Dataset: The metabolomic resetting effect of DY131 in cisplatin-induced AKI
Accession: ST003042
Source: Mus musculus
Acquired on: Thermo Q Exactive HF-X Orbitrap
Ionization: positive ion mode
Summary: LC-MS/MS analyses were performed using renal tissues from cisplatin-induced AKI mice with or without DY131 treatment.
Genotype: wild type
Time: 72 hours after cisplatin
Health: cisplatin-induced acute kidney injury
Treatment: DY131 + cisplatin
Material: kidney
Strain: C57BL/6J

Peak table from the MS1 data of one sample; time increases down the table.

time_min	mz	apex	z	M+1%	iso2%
7.80	387.0	3.5e4	-	-	-
7.80	396.1	3.4e4	1	41	-
7.80	312.1	2.4e4	-	-	-
7.80	131.1	2.3e4	-	-	-
7.80	661.1	1.8e4	-	-	-
7.82	324.1	1.7e5	-	-	-
7.82	447.1	1.6e5	-	-	-
7.82	228.0	7.9e4	-	-	-
7.82	314.1	3.8e4	-	-	-
7.82	688.2	3.1e4	-	-	-
7.83	405.0	3.8e5	1	9	5
7.83	118.1	2.4e5	-	-	-
7.83	584.1	8.5e4	-	-	-
7.83	315.1	6.4e4	-	-	-
7.83	422.0	6.2e4	-	-	-
7.83	337.1	6.2e4	-	-	-
7.83	428.2	5.9e4	-	-	-
7.83	334.1	5.5e4	-	-	-
7.83	296.2	4.8e4	-	-	-
7.83	427.0	4.6e4	-	-	-
7.83	478.1	4.4e4	-	-	-
7.83	289.2	3.3e4	-	-	-
7.83	302.2	3.1e4	-	-	-
7.83	326.2	2.3e4	-	-	-
7.83	293.1	2.2e4	-	-	-
7.85	256.3	5.6e4	-	-	-
7.85	291.1	4.9e4	-	-	-
7.85	270.1	2.3e4	-	-	-
7.85	456.8	2.3e4	-	-	-
7.85	311.2	1.6e4	-	-	-
7.87	313.0	1.5e5	1	14	-
7.87	234.1	7.4e4	-	-	-
7.87	266.0	6.4e4	1	19	-
7.87	233.0	5.2e4	-	-	-
7.87	280.1	2.7e4	-	-	-
7.88	302.1	3.4e5	-	-	-
7.88	288.3	1.8e5	-	-	-
7.88	263.1	2.9e4	-	-	-
7.88	229.1	1.5e4	-	-	-
7.90	304.2	6.6e4	-	-	-
7.90	469.1	5.2e4	-	-	-
7.90	505.2	3.6e4	-	-	-
7.90	540.2	1.7e4	-	-	-
7.90	257.0	1.3e4	-	-	-
7.91	176.0	3.2e5	-	-	-
7.91	205.1	2.1e5	-	-	-
7.91	281.0	1.1e5	-	-	-
7.91	486.1	7.3e4	-	-	-
7.91	416.9	5.0e4	-	-	-
7.91	158.0	4.3e4	-	-	-
7.91	663.1	1.5e4	-	-	-
7.91	414.9	1.4e4	-	-	-
7.91	442.9	9.9e3	-	-	-
7.93	274.0	5.1e4	-	-	-
7.93	815.1	3.1e4	-	-	-
7.93	438.8	2.7e4	-	-	-
7.93	430.9	2.4e4	-	-	-
7.93	373.9	2.4e4	-	-	-
7.95	431.2	5.9e4	-	-	-
7.95	303.0	4.4e4	-	-	-
7.95	289.3	4.1e4	-	-	-
7.96	631.1	1.4e5	-	-	-
7.96	219.0	5.5e4	-	-	-
7.96	177.1	2.7e4	-	-	-
7.96	260.0	2.5e4	-	-	-
7.96	377.0	1.8e4	-	-	-
7.96	215.0	1.7e4	-	-	-
7.96	294.2	1.3e4	-	-	-
7.98	305.1	3.0e5	1	14	4
7.98	225.2	6.5e4	-	-	-
7.98	201.0	3.6e4	-	-	-
7.98	365.0	2.1e4	-	-	-
7.98	805.2	1.8e4	-	-	-
7.98	244.1	1.8e4	-	-	-
7.98	420.9	1.5e4	-	-	-
7.98	415.0	1.2e4	-	-	-
7.98	135.1	1.1e4	-	-	-
8.01	428.0	3.5e5	1	12	-
8.01	276.2	5.8e4	-	-	-
8.01	450.0	1.8e4	-	-	-
8.01	444.1	1.3e4	-	-	-
8.02	253.1	1.5e5	1	15	-
8.04	288.3	2.0e5	-	-	-
8.04	207.2	2.5e4	-	-	-
8.04	217.1	1.8e4	-	-	-
8.05	155.0	3.6e5	-	-	-
8.05	346.1	1.5e5	-	-	-
8.05	364.1	1.3e5	-	-	-
8.05	367.0	1.0e5	-	-	-
8.05	362.1	7.0e4	-	-	-
8.05	387.1	5.6e4	-	-	-
8.05	183.1	4.8e4	-	-	-
8.05	219.1	3.8e4	-	-	-
8.05	332.1	2.8e4	-	-	-
8.05	446.0	2.2e4	-	-	-
8.05	300.0	2.0e4	-	-	-
8.05	211.1	1.7e4	-	-	-
8.05	197.1	1.5e4	-	-	-
8.07	424.1	1.5e5	-	-	-
8.07	220.0	8.4e4	-	-	-
8.07	236.1	3.9e4	-	-	-
8.07	565.1	3.8e4	-	-	-
8.07	589.0	3.7e4	-	-	-
8.07	487.1	2.9e4	-	-	-
8.07	488.3	2.9e4	-	-	-
8.07	546.0	2.8e4	-	-	-
8.09	258.1	3.8e5	-	-	-
8.09	164.0	1.9e5	-	-	-
8.09	530.8	1.6e5	-	-	-
8.09	244.0	5.2e4	-	-	-
8.09	419.3	2.9e4	-	-	-
8.09	270.1	1.3e4	-	-	-
8.10	240.0	7.1e4	-	-	-
8.10	561.2	3.9e4	-	-	-
8.10	82.1	2.7e4	-	-	-
8.10	121.0	2.0e4	-	-	-
8.12	290.1	3.6e5	-	-	-
8.12	335.1	2.4e5	1	12	-
8.12	321.1	7.1e4	-	-	-
8.12	727.0	6.2e4	1	13	-
8.12	727.7	4.4e4	-	-	-
8.12	320.1	3.9e4	-	-	-
8.12	260.1	3.3e4	-	-	-
8.12	117.1	2.2e4	-	-	-
8.12	444.0	2.0e4	-	-	-
8.12	261.0	2.0e4	-	-	-
8.12	269.1	1.5e4	-	-	-
8.13	263.1	8.8e4	-	-	-
8.13	856.1	2.4e4	-	-	-
8.13	189.0	2.0e4	-	-	-
8.15	177.1	2.5e4	-	-	-
8.15	401.9	1.3e4	-	-	-
8.16	292.1	3.8e5	-	-	-
8.16	214.0	2.4e4	-	-	-
8.16	281.0	2.3e4	-	-	-
8.16	280.2	1.8e4	-	-	-
8.16	380.1	1.7e4	-	-	-
8.18	291.1	3.6e5	-	-	-
8.18	212.2	3.6e4	-	-	-
8.18	107.1	2.0e4	-	-	-
8.18	326.2	2.0e4	-	-	-
8.18	276.1	1.9e4	-	-	-
8.18	195.1	1.8e4	-	-	-
8.18	218.1	1.8e4	-	-	-
8.20	198.1	4.1e4	-	-	-
8.20	447.1	3.2e4	-	-	-
8.20	201.0	2.0e4	-	-	-
8.21	278.1	3.5e4	-	-	-
8.21	441.0	2.9e4	-	-	-
8.21	317.0	2.2e4	-	-	-
8.23	425.0	9.2e4	1	36	-
8.23	225.2	8.5e4	-	-	-
8.23	443.0	4.3e4	-	-	-
8.23	289.3	3.9e4	-	-	-
8.23	323.2	2.4e4	-	-	-
8.23	188.1	1.6e4	-	-	-
8.24	399.1	1.1e5	-	-	-
8.24	198.1	5.9e4	-	-	-
8.24	370.1	3.6e4	-	-	-
8.26	74.1	4.7e4	-	-	-
8.27	605.3	1.0e5	-	-	-
8.27	605.8	9.3e4	-	-	-
8.29	166.0	2.4e5	-	-	-
8.29	389.1	1.4e5	-	-	-
8.29	366.1	9.7e4	-	-	-
8.29	163.0	4.2e4	-	-	-
8.29	155.1	4.0e4	-	-	-
8.30	304.1	3.0e5	-	-	-
8.30	99.0	2.5e5	-	-	-
8.30	184.8	1.8e5	-	-	-
8.30	140.0	1.5e5	-	-	-
8.30	427.1	9.5e4	-	-	-
8.30	342.0	8.1e4	-	-	-
8.30	80.0	6.1e4	-	-	-
8.32	183.4	1.9e5	-	-	-
8.32	319.2	1.8e5	-	-	-
8.32	209.2	5.3e4	-	-	-
8.32	159.1	4.3e4	-	-	-
8.33	240.1	3.6e5	-	-	-
8.33	340.0	1.2e5	-	-	-
8.35	238.1	1.4e5	-	-	-
8.35	419.3	4.3e4	-	-	-
8.38	378.0	9.3e4	-	-	-
8.38	284.2	5.6e4	-	-	-
8.38	312.0	4.5e4	-	-	-
8.38	80.0	3.8e4	-	-	-
8.38	177.0	2.8e4	-	-	-
8.40	288.3	1.7e5	-	-	-
8.40	318.2	8.5e4	-	-	-
8.40	255.1	8.5e4	-	-	-
8.40	274.2	6.6e4	1	32	-
8.40	218.1	5.3e4	-	-	-
8.40	201.0	3.0e4	-	-	-
8.40	408.2	2.3e4	-	-	-
8.41	200.1	4.0e4	-	-	-
8.41	177.1	2.9e4	-	-	-
8.43	164.0	2.2e4	-	-	-
8.43	305.2	2.1e4	-	-	-
8.43	281.0	2.0e4	-	-	-
8.43	178.1	1.6e4	-	-	-
